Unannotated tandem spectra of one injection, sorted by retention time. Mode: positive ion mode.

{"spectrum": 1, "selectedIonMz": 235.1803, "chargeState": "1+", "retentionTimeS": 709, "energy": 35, "ms2": {"86.0561": 999, "87.0547": 60}}

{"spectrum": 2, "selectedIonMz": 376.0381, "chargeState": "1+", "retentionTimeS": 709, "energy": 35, "ms2": {"307.9571": 999, "309.0811": 62}}

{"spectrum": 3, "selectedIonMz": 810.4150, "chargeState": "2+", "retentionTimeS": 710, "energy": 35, "ms2": {"736.3219": 999, "680.0532": 848, "737.0645": 813, "1164.4945": 293, "788.0751": 250, "1165.5251": 189, "1221.5598": 136, "1065.5068": 130, "723.1041": 122, "680.9786": 122, "665.8082": 121, "722.3734": 110, "666.4884": 104, "1222.5122": 89, "793.3702": 75, "994.4240": 70, "727.7274": 67, "1166.5507": 60, "1066.4629": 60, "794.0632": 47, "728.6110": 46, "995.4165": 46}}

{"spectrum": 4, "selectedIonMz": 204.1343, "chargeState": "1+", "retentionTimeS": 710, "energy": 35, "ms2": {"158.1488": 999, "134.0769": 267, "162.9573": 182, "180.9943": 59, "71.0220": 45}}

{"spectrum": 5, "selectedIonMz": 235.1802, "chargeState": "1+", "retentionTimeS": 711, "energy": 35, "ms2": {"86.0336": 999, "87.0514": 69}}

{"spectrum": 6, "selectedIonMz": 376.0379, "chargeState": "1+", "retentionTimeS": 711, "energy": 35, "ms2": {"307.9766": 999, "308.9889": 57}}

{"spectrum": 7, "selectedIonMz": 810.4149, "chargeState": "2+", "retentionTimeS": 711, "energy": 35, "ms2": {"736.5459": 999, "680.5316": 309, "679.7634": 288, "1164.4949": 186, "788.1021": 173, "666.1484": 159, "1165.5034": 121, "722.5840": 107, "737.5239": 107, "1221.5413": 86, "1065.4637": 68, "1222.5371": 59, "793.3712": 52, "727.6984": 48, "1066.5208": 44, "788.9923": 40}}

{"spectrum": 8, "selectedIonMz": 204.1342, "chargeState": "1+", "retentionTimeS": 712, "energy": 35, "ms2": {"158.1515": 999, "134.0726": 318, "162.9652": 179, "180.8857": 62, "71.0261": 44}}

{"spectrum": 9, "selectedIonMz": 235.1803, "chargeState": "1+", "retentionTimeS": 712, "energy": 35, "ms2": {"86.0234": 999, "87.1678": 52}}

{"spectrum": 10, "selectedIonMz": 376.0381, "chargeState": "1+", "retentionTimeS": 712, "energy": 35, "ms2": {"307.9255": 999, "309.0520": 73}}

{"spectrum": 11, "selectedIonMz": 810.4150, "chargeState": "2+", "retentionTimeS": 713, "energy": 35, "ms2": {"736.5854": 999, "679.7632": 352, "680.5080": 317, "1164.5311": 212, "737.4505": 167, "788.0621": 159, "722.6181": 140, "1165.5271": 121, "1065.4740": 97, "1221.4932": 96, "793.7388": 92, "666.5369": 86, "665.9011": 82, "728.0473": 59, "1222.5302": 50, "1066.4591": 48, "788.8701": 44, "994.4495": 42}}

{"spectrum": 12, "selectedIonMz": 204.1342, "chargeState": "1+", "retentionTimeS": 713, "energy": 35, "ms2": {"158.1382": 999, "134.1174": 295, "162.9757": 238, "180.9264": 83}}

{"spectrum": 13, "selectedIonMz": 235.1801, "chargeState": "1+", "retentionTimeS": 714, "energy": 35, "ms2": {"86.0558": 999, "87.0718": 53}}

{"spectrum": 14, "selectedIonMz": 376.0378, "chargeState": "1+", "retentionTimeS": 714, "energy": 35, "ms2": {"307.9741": 999, "308.9315": 51}}

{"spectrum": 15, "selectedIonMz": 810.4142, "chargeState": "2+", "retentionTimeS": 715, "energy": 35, "ms2": {"736.3452": 999, "737.0708": 858, "679.8367": 622, "1164.4501": 334, "680.4557": 308, "666.0255": 249, "788.1813": 246, "1165.5176": 226, "722.5073": 154, "1065.4257": 145, "1221.5229": 127, "1222.5773": 108, "723.2144": 106, "681.1438": 106, "793.5156": 85, "1066.5886": 83, "994.3885": 69, "1166.4937": 61, "728.2569": 57, "789.1312": 52, "308.2297": 50, "666.9622": 46}}

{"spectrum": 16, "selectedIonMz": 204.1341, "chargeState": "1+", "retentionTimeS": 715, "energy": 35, "ms2": {"158.1344": 999, "163.0367": 464, "134.0396": 272, "180.9270": 158, "168.1003": 63, "186.0264": 60, "138.0976": 53, "71.0393": 51, "114.0198": 45}}

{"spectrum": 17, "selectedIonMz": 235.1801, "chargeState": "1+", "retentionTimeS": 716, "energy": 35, "ms2": {"86.0873": 999, "87.1028": 52}}

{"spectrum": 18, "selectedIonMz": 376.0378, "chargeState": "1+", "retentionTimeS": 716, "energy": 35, "ms2": {"307.9489": 999, "308.9239": 77}}

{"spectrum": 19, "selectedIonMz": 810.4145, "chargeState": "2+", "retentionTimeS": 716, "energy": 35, "ms2": {"736.5572": 999, "680.5740": 293, "679.7747": 287, "1164.4447": 175, "737.4689": 151, "788.0551": 143, "722.6144": 128, "1165.5392": 124, "1065.5244": 105, "665.8215": 89, "666.5715": 76, "1221.5431": 72, "1222.5159": 47, "1066.5283": 47, "727.7416": 45, "994.3745": 44, "793.1458": 44}}

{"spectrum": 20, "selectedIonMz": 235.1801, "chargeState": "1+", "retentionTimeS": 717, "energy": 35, "ms2": {"86.0633": 999, "87.0391": 55}}

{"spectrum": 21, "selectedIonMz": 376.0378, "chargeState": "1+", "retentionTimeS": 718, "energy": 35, "ms2": {"307.9898": 999, "309.0424": 40}}

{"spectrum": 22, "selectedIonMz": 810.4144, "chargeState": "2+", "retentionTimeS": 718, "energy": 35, "ms2": {"736.5793": 999, "679.8547": 368, "680.5253": 263, "1164.4976": 215, "737.4844": 113, "787.8167": 103, "788.6400": 93, "1221.4919": 92, "1165.5208": 91, "666.5093": 91, "1065.4493": 90, "723.0964": 84, "665.8425": 72, "722.3573": 69, "1222.5476": 53, "793.2426": 48, "994.3865": 48, "1066.5222": 43}}

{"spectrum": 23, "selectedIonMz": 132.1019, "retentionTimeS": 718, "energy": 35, "ms2": {"86.0928": 999}}

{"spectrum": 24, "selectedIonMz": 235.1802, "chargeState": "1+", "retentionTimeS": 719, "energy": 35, "ms2": {"86.0265": 999, "87.1483": 48}}

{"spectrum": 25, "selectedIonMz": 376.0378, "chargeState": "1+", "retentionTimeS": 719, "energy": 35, "ms2": {"307.9891": 999}}

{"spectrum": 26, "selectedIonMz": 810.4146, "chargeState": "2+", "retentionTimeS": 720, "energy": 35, "ms2": {"736.5076": 999, "679.9421": 597, "1164.5112": 280, "722.5250": 178, "787.8271": 157, "665.9913": 155, "1221.5020": 152, "1065.5103": 132, "735.8777": 111, "801.6634": 81, "1165.5461": 75, "793.5124": 69, "788.5178": 60, "994.3870": 56, "792.9032": 56, "727.6419": 56}}

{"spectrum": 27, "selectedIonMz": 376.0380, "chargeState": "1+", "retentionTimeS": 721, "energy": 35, "ms2": {"307.9774": 999, "309.0454": 64}}

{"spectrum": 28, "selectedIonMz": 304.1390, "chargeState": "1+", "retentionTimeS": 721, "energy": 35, "ms2": {"258.1384": 999, "286.1688": 411, "236.0690": 183, "259.1262": 148, "188.0374": 118, "218.0927": 98, "268.0960": 91, "238.1436": 83, "250.2476": 78, "272.1362": 70, "116.0814": 64, "287.2298": 60, "208.1216": 58, "158.1085": 57, "190.1218": 53, "140.0987": 49, "176.1695": 46, "142.0688": 44, "206.2077": 43, "224.1260": 43, "230.1075": 42, "254.1246": 42}}

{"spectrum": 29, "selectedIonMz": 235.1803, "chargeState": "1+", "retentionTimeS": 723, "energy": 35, "ms2": {"86.0525": 999, "87.0835": 49}}

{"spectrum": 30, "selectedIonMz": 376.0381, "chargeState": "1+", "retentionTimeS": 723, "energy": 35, "ms2": {"307.9437": 999, "308.9669": 76}}

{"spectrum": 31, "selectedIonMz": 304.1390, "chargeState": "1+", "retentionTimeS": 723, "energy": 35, "ms2": {"258.1822": 999, "286.1359": 406, "236.0830": 201, "188.0740": 130, "259.1766": 126, "268.1523": 105, "218.1083": 87, "238.2018": 83, "250.1167": 73, "116.1305": 67, "140.1313": 62, "272.1482": 59, "226.1531": 58, "287.1262": 58, "208.1459": 56, "206.1070": 54, "158.1026": 53, "254.1868": 53, "190.2134": 51, "176.1311": 45}}

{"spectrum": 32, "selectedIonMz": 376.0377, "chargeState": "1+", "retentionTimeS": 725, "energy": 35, "ms2": {"307.9819": 999, "309.0886": 57}}

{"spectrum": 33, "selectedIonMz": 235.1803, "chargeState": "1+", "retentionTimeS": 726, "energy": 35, "ms2": {"86.0905": 999, "87.1036": 62}}

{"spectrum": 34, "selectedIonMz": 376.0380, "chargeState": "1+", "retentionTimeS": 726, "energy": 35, "ms2": {"307.9612": 999, "308.9518": 85}}

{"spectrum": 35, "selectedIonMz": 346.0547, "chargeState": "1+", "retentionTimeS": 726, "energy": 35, "ms2": {"152.1141": 999}}

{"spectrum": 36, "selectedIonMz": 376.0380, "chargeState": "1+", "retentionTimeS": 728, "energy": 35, "ms2": {"307.9639": 999, "308.9693": 55}}

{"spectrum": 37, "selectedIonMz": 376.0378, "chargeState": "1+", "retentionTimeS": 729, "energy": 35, "ms2": {"307.9644": 999, "309.0049": 62}}

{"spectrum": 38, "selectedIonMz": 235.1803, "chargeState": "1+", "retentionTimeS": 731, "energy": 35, "ms2": {"86.0685": 999, "87.1497": 47}}

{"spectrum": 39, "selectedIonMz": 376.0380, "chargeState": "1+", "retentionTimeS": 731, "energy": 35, "ms2": {"307.9453": 999, "309.0647": 52}}

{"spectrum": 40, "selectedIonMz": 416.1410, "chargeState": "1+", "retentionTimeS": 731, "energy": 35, "ms2": {"284.0918": 999, "152.0986": 59}}

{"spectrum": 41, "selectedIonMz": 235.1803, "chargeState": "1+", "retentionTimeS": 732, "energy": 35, "ms2": {"86.0860": 999, "87.1445": 55}}

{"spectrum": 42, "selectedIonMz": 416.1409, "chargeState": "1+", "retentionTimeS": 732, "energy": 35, "ms2": {"284.0912": 999, "285.1966": 86, "152.1004": 46}}

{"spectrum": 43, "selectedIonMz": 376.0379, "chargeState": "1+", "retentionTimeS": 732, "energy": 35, "ms2": {"307.9707": 999}}

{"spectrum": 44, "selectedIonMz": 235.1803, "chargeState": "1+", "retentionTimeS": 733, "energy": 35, "ms2": {"86.0587": 999, "87.0460": 56}}

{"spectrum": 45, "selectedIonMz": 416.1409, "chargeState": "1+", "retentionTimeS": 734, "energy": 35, "ms2": {"284.0824": 999, "285.1355": 84, "152.1238": 50}}

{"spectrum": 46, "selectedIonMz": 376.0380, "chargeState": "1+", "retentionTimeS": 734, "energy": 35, "ms2": {"307.9719": 999}}

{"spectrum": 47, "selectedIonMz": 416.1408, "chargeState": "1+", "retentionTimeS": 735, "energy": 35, "ms2": {"284.1060": 999, "285.1348": 80, "152.0948": 50}}

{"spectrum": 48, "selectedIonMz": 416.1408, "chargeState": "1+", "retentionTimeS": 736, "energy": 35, "ms2": {"284.0950": 999, "285.1058": 86, "152.0868": 50}}

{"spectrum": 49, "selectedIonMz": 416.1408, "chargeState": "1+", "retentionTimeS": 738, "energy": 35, "ms2": {"284.0753": 999, "285.1080": 88, "152.0882": 50}}

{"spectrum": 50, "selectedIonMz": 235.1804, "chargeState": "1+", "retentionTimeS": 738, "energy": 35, "ms2": {"86.0629": 999, "87.0618": 52}}

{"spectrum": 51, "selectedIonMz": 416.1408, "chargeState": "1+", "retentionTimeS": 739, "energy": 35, "ms2": {"284.0910": 999, "285.1301": 85, "152.1158": 51}}

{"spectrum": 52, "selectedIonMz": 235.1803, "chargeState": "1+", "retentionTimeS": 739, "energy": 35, "ms2": {"86.0424": 999, "87.1529": 53}}

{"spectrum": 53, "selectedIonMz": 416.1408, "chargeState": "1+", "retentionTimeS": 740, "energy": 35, "ms2": {"284.1581": 999, "285.0967": 78, "152.0829": 50}}

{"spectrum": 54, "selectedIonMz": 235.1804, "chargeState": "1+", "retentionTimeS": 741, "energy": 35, "ms2": {"86.0753": 999, "87.1452": 53}}

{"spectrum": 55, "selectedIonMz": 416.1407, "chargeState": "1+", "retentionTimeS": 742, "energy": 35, "ms2": {"284.1246": 999, "285.1098": 90, "152.1023": 51}}

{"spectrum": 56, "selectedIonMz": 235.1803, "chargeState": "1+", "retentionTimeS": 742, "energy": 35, "ms2": {"86.0380": 999, "87.0945": 51}}

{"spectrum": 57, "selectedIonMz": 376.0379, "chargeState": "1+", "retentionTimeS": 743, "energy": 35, "ms2": {"307.9274": 999}}

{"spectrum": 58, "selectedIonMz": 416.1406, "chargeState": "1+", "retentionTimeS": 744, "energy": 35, "ms2": {"284.0905": 999, "285.1490": 73, "152.0758": 48}}

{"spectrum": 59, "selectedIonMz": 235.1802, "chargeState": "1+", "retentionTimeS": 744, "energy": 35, "ms2": {"86.0668": 999, "87.1565": 43}}

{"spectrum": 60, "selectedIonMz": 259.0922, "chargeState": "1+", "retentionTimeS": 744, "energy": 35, "ms2": {"217.0654": 999, "173.1051": 520, "241.0404": 425, "199.1565": 69, "171.1570": 60, "215.2500": 55}}

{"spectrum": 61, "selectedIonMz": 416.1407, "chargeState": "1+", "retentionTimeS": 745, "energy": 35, "ms2": {"284.1064": 999, "285.1577": 81, "152.1687": 54}}

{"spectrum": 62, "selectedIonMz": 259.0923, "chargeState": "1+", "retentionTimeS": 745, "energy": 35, "ms2": {"217.1187": 999, "173.1134": 487, "241.0778": 411, "199.1324": 72, "215.0728": 57, "171.1823": 55, "213.0947": 41}}

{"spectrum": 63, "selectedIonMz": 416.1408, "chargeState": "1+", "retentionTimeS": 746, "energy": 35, "ms2": {"284.0622": 999, "285.0977": 73, "152.0710": 51}}

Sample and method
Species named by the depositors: Cucurbita maxima
Instrument: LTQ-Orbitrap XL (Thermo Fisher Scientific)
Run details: organism: Cucurbita maxima; tissue: fruit; isolate: KDRI2022_SE67_CM0001
Dataset: LC-MS analysis of boiled squash
